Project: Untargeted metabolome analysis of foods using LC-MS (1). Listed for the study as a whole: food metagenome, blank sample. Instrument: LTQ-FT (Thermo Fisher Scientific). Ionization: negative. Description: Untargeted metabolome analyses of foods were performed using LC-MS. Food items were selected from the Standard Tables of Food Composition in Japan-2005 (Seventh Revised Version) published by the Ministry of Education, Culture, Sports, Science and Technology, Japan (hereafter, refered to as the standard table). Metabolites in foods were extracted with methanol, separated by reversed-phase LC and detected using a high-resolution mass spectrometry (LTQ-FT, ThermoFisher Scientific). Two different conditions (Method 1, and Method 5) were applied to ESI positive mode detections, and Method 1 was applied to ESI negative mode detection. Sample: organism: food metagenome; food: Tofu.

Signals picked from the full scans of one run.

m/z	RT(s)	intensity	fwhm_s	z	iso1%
617.282	3342	1.6e4	14	2	47
1329.616	3344	5.0e4	14	1	65
1391.619	3344	3.6e4	14	1	78
811.449	3344	3.1e4	19	1	37
1437.620	3344	2.9e4	14	1	67
1301.582	3344	1.9e4	15	1	62
1133.576	3347	6.9e4	19	1	55
1204.573	3347	3.7e4	12	2	129
253.051	3349	5.9e4	8	-	-
1067.487	3349	2.4e4	15	1	59
1001.498	3352	5.1e4	14	1	56
1241.572	3352	5.1e4	12	2	114
1287.604	3352	3.1e4	17	1	49
1452.138	3354	5.8e4	20	1	62
766.303	3354	2.1e4	14	2	84
1487.613	3354	1.6e4	14	1	69
1189.568	3354	1.6e4	30	2	171
852.343	3356	4.0e4	17	2	68
1285.567	3356	2.4e4	14	1	85
875.345	3359	6.4e4	13	2	71
1414.639	3359	3.7e4	20	1	136
979.372	3361	2.5e4	12	2	112
631.973	3363	8.0e4	19	1	26
987.483	3363	2.5e4	34	1	45
1454.646	3363	2.1e4	22	-	-
627.339	3363	2.0e4	16	1	45
613.826	3363	1.7e4	31	-	-
1378.139	3365	3.2e4	14	-	-
734.318	3365	3.2e4	40	2	79
711.316	3365	2.8e4	19	2	74
850.055	3365	1.6e4	12	1	57
838.345	3365	1.6e4	10	2	75
1319.630	3369	7.1e4	12	1	72
613.849	3369	1.7e4	15	-	-
1303.617	3369	1.6e4	10	2	146
1019.509	3371	3.2e4	15	1	60
1385.637	3373	6.5e4	15	2	147
1311.617	3373	3.7e4	13	2	160
1439.150	3373	1.6e4	20	-	-
823.341	3375	6.6e4	13	2	90
